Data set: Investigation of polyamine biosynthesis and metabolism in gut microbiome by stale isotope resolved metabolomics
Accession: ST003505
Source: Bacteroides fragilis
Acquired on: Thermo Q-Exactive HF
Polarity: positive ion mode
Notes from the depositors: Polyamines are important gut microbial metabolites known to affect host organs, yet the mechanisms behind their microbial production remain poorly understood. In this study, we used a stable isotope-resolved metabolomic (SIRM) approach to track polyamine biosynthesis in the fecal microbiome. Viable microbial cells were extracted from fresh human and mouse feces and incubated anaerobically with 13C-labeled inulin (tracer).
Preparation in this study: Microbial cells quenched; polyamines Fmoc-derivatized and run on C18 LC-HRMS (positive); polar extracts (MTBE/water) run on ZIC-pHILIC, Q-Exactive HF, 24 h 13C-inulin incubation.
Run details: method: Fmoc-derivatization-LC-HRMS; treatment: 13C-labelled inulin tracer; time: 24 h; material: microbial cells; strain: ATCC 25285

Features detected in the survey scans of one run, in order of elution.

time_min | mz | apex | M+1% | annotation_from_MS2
9.26 | 118.0865 | 1.3e8 | 7 |
9.26 | 362.1362 | 9.3e7 | 22 |
9.26 | 340.1544 | 8.8e7 | 23 | C20H22NO4+
9.26 | 437.1935 | 4.6e7 | 28 |
9.26 | 219.0729 | 2.0e7 | 5 |
9.26 | 359.1277 | 1.8e7 | 41 |
9.26 | 378.1105 | 1.8e7 | 24 |
9.26 | 210.0676 | 1.3e7 | - |
9.26 | 296.1646 | 1.0e7 | 25 |
9.26 | 357.1808 | 9.2e6 | 23 |
9.27 | 352.1542 | 8.5e6 | 23 | C21H22NO4+
9.29 | 122.0684 | 1.2e7 | - |
9.32 | 700.3096 | 8.6e6 | 34 |
9.34 | 103.0546 | 3.1e7 | - |
9.34 | 444.1917 | 9.7e6 | 34 |
9.35 | 427.1652 | 1.0e9 | 29 | C26H22N2O4 [M+H]+
9.35 | 205.0972 | 5.0e7 | 14 | Tryptophan, C11H12N2O2 [M+H]+
9.35 | 249.0870 | 4.2e7 | 14 |
9.35 | 449.1471 | 3.8e7 | 31 |
9.35 | 91.0547 | 2.5e7 | - |
9.35 | 699.3063 | 1.8e7 | - |
9.35 | 181.0649 | 1.7e7 | 19 |
9.36 | 188.0707 | 7.7e7 | 13 |
9.36 | 159.0917 | 1.3e7 | - | C10H11N2+
9.37 | 146.0601 | 9.2e6 | 16 |
9.39 | 121.0650 | 9.0e8 | 9 | C8H9O+
9.39 | 179.0855 | 7.8e8 | 15 |
9.39 | 182.0813 | 4.5e8 | 10 | C9H12NO3+
9.39 | 118.0654 | 5.0e7 | 9 |
9.39 | 164.0706 | 4.8e7 | 10 | C9H10NO2+
9.39 | 103.0547 | 4.7e7 | 10 |
9.39 | 91.0548 | 3.6e7 | 8 |
9.39 | 178.0778 | 2.7e7 | - |
9.39 | 93.0704 | 1.5e7 | 9 |
9.40 | 360.1593 | 2.7e8 | 24 | C23H22NO3+
9.41 | 719.3113 | 2.2e8 | 52 |
9.45 | 118.0654 | 4.4e7 | - |
9.46 | 451.2228 | 9.0e7 | 28 |
9.46 | 382.1414 | 6.1e7 | 24 |
9.46 | 355.1289 | 1.2e7 | 23 |
9.47 | 485.2072 | 4.6e7 | 34 |
9.47 | 91.0548 | 2.7e7 | - |
9.47 | 398.1154 | 1.4e7 | - |
9.48 | 473.2047 | 1.3e7 | 30 | C26H30N2NaO5+
9.49 | 118.0865 | 1.6e7 | - |
9.53 | 429.2173 | 1.8e7 | 33 |
9.54 | 122.0684 | 2.7e7 | - |
9.54 | 220.0702 | 8.9e6 | 5 |
9.56 | 451.1995 | 1.3e7 | 25 |
9.65 | 747.3063 | 2.6e7 | 52 |
9.65 | 86.0970 | 1.4e7 | - |
9.65 | 213.5543 | 1.0e7 | 29 |
9.66 | 121.0845 | 2.3e7 | - |
9.68 | 410.1363 | 1.3e8 | - |
9.68 | 775.3013 | 2.6e7 | - |
9.70 | 146.0601 | 1.6e7 | 7 | C9H8NO+
9.70 | 794.2748 | 1.1e7 | 109 |
9.71 | 166.0863 | 7.6e8 | 10 | C9H12NO2+
9.71 | 120.0810 | 4.8e8 | 7 | C8H10N+
9.71 | 388.1543 | 2.1e8 | 26 | C24H22NO4+
9.71 | 103.0546 | 4.6e7 | 9 |
9.71 | 344.1646 | 4.6e7 | 22 |
9.71 | 121.0843 | 4.3e7 | 4 |
9.71 | 411.1397 | 3.5e7 | 17 |
9.71 | 426.1104 | 2.3e7 | 28 |
9.71 | 405.1810 | 1.9e7 | 26 |
9.71 | 776.3046 | 1.4e7 | - |
9.74 | 179.0855 | 1.0e9 | 16 |
9.74 | 178.0778 | 3.1e7 | 21 |
9.74 | 397.1548 | 1.8e7 | 29 |
9.74 | 146.0601 | 1.2e7 | - |
9.76 | 86.0970 | 6.8e7 | 6 |
9.76 | 130.0864 | 5.6e7 | 7 | C6H12NO2+
9.76 | 741.3169 | 3.1e7 | 53 |
9.76 | 760.2905 | 1.1e7 | 97 |
9.76 | 132.1020 | 3.2e8 | 7 |
9.76 | 354.1700 | 2.1e8 | 24 | C21H24NO4+
9.76 | 176.0919 | 1.0e8 | 9 | C7H14NO4+
9.76 | 310.1802 | 2.9e7 | 22 | C20H24NO2+
9.76 | 707.3326 | 2.7e7 | 51 |
9.76 | 399.2279 | 8.7e6 | 26 |
9.77 | 371.1966 | 1.9e7 | 29 | C21H27N2O4+
9.77 | 373.1435 | 1.4e7 | - |
9.80 | 121.0650 | 5.4e7 | - |
9.81 | 376.1520 | 1.5e8 | 24 | C21H23NNaO4+
9.84 | 392.1259 | 3.1e7 | - |
9.85 | 133.1055 | 2.3e7 | 5 |
9.86 | 743.2955 | 1.1e7 | 92 |
9.86 | 402.2177 | 1.1e7 | 27 |
9.89 | 121.0650 | 3.6e7 | - | C8H9O+
9.89 | 549.7250 | 1.0e7 | 36 |
9.89 | 566.7171 | 9.8e6 | 71 |
9.95 | 468.4413 | 3.6e7 | 30 |
9.99 | 226.0807 | 1.6e7 | - |
10.05 | 130.0864 | 1.1e7 | - |
10.13 | 540.4261 | 9.2e7 | 35 |
10.20 | 90.5264 | 9.2e6 | - |
10.32 | 328.1367 | 1.2e7 | 20 | C19H22NO2S+
10.35 | 225.1487 | 1.8e7 | 16 | C13H21O3+
10.35 | 90.5264 | 1.1e7 | - |
